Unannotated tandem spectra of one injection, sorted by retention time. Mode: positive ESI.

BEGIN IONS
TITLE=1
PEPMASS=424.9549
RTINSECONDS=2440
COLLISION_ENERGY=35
284.245 32
285.133 15
380.928 91
383.880 36
389.382 100
406.150 98
407.116 33
END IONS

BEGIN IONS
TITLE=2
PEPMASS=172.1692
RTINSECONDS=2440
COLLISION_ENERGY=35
87.150 20
131.019 100
143.889 15
153.992 20
END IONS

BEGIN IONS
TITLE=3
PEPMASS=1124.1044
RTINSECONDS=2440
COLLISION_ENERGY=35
990.993 100
993.379 29
1062.751 96
1082.038 50
END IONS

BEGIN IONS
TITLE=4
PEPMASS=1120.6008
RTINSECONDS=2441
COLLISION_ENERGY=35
990.018 100
1089.800 62
END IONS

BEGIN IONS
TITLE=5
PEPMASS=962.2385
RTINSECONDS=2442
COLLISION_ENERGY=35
918.582 44
938.827 47
947.502 100
END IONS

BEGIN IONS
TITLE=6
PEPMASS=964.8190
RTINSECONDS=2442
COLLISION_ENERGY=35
389.282 100
803.083 46
END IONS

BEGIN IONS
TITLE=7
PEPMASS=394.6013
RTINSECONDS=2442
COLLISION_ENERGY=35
225.994 88
228.930 30
322.298 41
336.278 16
349.236 40
353.193 22
376.392 28
377.119 100
END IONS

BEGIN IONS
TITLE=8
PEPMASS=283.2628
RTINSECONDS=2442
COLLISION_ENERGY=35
88.991 2
109.135 5
120.938 3
122.875 4
132.947 8
149.191 7
155.183 3
169.126 6
176.996 5
194.968 9
198.992 4
213.139 4
223.142 4
223.931 3
225.144 3
241.287 15
242.079 5
265.197 100
END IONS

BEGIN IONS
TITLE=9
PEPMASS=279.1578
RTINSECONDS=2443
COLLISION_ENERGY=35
149.012 12
166.974 18
204.216 10
204.852 100
210.106 7
220.199 5
238.850 3
260.998 6
262.227 2
END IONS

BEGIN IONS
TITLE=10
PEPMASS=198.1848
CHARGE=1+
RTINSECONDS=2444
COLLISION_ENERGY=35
66.979 15
70.896 12
80.975 100
83.093 88
84.909 10
86.022 28
93.024 19
95.015 41
96.864 40
106.856 19
121.162 56
124.108 68
125.090 69
127.922 22
135.136 16
138.917 33
156.887 46
180.915 25
END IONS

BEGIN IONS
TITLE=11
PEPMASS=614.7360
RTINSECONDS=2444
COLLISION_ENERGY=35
409.480 100
564.000 94
569.142 92
579.131 52
END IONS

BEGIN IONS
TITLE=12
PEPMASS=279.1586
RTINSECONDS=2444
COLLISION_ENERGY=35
149.129 39
167.004 25
205.070 100
230.251 5
237.808 8
243.114 21
260.994 11
262.303 9
END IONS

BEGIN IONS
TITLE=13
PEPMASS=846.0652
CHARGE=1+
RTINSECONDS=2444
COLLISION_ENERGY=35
790.370 100
END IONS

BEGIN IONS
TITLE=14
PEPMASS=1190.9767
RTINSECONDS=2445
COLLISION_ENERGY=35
1105.126 100
END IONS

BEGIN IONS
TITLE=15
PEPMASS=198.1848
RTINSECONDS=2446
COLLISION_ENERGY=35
68.952 27
73.943 7
78.977 13
80.930 34
82.906 100
91.075 15
94.974 65
99.961 55
105.015 12
107.089 74
109.021 21
109.948 5
111.069 46
114.019 40
119.071 10
121.077 71
124.980 36
127.928 50
135.088 6
138.936 35
139.998 13
142.000 34
151.830 9
154.011 12
154.993 12
163.189 14
170.066 19
180.171 41
END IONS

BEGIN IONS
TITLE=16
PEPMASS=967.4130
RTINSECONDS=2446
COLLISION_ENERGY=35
647.031 13
919.338 100
920.932 33
931.976 21
END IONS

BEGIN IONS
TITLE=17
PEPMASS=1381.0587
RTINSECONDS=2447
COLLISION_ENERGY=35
1358.892 100
END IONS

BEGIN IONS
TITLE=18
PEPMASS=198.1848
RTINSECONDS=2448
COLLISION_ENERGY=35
66.995 10
78.942 20
81.007 71
82.917 83
91.098 5
93.070 4
94.082 4
95.041 44
96.900 100
98.888 11
100.136 16
107.028 52
109.063 55
110.990 26
114.061 80
115.901 15
121.080 13
124.989 21
135.055 9
139.143 4
142.155 17
156.179 24
157.019 49
163.193 34
178.081 7
180.214 25
181.121 8
186.979 23
END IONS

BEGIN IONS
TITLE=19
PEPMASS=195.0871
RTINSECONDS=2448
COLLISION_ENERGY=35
88.991 11
133.064 8
138.009 100
153.922 8
163.124 2
177.059 16
END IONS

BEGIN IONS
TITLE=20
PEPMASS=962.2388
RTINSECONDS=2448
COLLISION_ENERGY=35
792.711 60
944.082 100
END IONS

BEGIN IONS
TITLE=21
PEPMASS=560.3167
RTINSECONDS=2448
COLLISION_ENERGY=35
497.130 41
513.626 55
528.373 100
END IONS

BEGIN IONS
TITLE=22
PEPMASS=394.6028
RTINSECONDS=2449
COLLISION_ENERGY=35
150.995 72
248.133 42
292.960 100
335.349 48
336.104 42
338.788 20
353.203 18
375.875 56
377.438 80
END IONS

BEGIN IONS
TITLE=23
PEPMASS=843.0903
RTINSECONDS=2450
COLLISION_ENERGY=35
826.853 100
END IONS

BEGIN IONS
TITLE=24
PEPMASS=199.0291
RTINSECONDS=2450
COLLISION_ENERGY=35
68.893 3
78.906 4
81.002 4
83.004 2
95.937 2
99.968 5
111.026 4
121.027 12
125.060 5
158.004 100
162.937 7
170.978 5
181.166 10
END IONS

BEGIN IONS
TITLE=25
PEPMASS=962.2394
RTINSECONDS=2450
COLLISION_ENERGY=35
433.370 100
434.165 61
641.699 50
END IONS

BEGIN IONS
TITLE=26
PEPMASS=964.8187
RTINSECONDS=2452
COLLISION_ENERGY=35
399.876 38
545.886 5
614.920 37
942.642 100
END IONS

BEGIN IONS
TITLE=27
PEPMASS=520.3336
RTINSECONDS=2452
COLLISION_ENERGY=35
309.142 5
414.966 3
468.829 5
476.815 9
477.656 4
503.268 100
END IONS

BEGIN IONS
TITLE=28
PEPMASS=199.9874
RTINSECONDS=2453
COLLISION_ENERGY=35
70.075 3
95.042 2
98.010 2
100.007 3
106.948 3
121.152 4
158.925 100
163.990 2
176.843 7
182.083 8
END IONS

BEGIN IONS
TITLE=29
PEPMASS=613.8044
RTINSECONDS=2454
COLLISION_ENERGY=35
309.145 17
358.251 43
455.479 20
520.741 69
561.679 32
567.141 64
577.401 12
578.114 46
585.533 100
596.420 29
END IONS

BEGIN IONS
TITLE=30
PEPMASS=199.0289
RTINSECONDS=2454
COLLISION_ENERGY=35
78.979 3
97.032 6
100.048 3
101.006 5
111.101 3
114.025 7
121.128 11
142.003 2
152.879 2
157.973 100
162.962 3
170.976 4
181.011 22
END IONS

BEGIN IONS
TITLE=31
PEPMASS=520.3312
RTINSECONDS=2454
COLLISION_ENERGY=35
397.239 8
441.132 8
459.540 4
485.102 2
503.215 100
503.931 2
END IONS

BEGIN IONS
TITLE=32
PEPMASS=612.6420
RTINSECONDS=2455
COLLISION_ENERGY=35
236.211 14
269.145 35
293.216 12
358.434 33
508.182 68
540.161 100
559.421 26
582.001 62
594.865 36
600.856 61
603.326 32
END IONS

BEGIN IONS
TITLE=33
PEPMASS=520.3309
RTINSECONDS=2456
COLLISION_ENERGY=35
265.029 2
277.018 3
353.124 3
415.279 2
503.199 100
END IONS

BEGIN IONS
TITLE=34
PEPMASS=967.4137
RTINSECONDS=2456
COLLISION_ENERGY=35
274.380 100
574.753 50
END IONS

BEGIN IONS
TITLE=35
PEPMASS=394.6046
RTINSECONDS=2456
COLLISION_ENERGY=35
149.030 70
181.218 73
265.115 74
293.019 70
295.227 100
353.133 35
370.803 35
END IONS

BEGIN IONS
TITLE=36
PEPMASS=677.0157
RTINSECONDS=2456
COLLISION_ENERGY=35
632.308 71
645.056 100
END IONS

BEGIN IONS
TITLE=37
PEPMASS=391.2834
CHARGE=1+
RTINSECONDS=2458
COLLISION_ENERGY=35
141.046 19
148.973 98
149.824 100
167.066 56
235.128 33
278.987 11
279.787 11
330.394 13
331.167 18
351.198 9
354.287 13
357.318 9
374.290 24
375.102 9
END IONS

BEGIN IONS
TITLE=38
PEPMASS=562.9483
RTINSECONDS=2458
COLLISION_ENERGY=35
428.417 27
510.002 52
518.141 100
526.844 58
544.296 34
545.456 24
END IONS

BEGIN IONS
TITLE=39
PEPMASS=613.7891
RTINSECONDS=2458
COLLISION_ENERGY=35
221.903 60
422.357 69
527.405 100
580.222 82
END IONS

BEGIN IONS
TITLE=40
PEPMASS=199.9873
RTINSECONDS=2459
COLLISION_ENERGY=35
96.956 5
154.045 3
158.907 100
182.065 5
END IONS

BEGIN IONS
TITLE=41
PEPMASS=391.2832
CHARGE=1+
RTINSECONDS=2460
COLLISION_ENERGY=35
113.964 10
119.068 5
149.057 100
149.987 30
167.046 32
167.826 25
260.836 11
279.092 25
280.026 28
311.192 9
348.277 7
373.941 64
375.087 9
END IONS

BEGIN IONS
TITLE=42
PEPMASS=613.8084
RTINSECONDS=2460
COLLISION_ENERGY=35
353.142 68
415.302 34
455.451 100
577.087 10
578.123 66
595.612 27
END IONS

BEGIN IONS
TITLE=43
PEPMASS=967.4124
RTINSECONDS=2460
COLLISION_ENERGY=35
667.042 100
END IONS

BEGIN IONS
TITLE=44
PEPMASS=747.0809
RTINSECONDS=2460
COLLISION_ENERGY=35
463.344 38
683.178 100
END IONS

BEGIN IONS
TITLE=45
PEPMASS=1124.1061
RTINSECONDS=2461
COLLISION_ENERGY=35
629.351 37
991.858 32
1050.068 78
1096.369 100
END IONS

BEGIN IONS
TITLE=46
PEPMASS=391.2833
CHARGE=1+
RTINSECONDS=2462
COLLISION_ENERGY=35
122.105 11
149.065 29
149.953 100
166.911 73
259.265 15
261.166 53
270.941 22
280.097 88
287.108 9
351.275 22
357.034 10
369.133 9
375.342 65
END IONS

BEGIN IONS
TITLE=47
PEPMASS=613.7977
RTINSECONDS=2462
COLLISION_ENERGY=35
267.316 24
358.653 25
393.485 24
438.123 22
497.353 21
556.852 96
571.720 64
578.099 98
583.643 47
594.388 100
595.242 18
END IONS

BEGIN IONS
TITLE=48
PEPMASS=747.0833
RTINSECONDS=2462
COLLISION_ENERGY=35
560.668 63
646.644 54
710.861 100
713.631 62
END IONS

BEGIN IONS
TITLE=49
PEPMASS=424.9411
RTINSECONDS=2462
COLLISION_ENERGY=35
123.109 16
277.852 49
369.432 72
378.225 19
379.210 75
389.225 100
402.051 14
407.489 38
END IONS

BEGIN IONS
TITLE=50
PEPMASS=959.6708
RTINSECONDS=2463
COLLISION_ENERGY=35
306.125 46
824.327 55
879.622 100
END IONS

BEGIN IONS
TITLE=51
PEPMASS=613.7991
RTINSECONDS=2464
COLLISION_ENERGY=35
287.210 29
525.168 46
541.098 87
542.808 21
577.969 64
595.682 100
END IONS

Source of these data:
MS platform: LTQ-FT (Thermo Fisher Scientific)
This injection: blank injection
Title: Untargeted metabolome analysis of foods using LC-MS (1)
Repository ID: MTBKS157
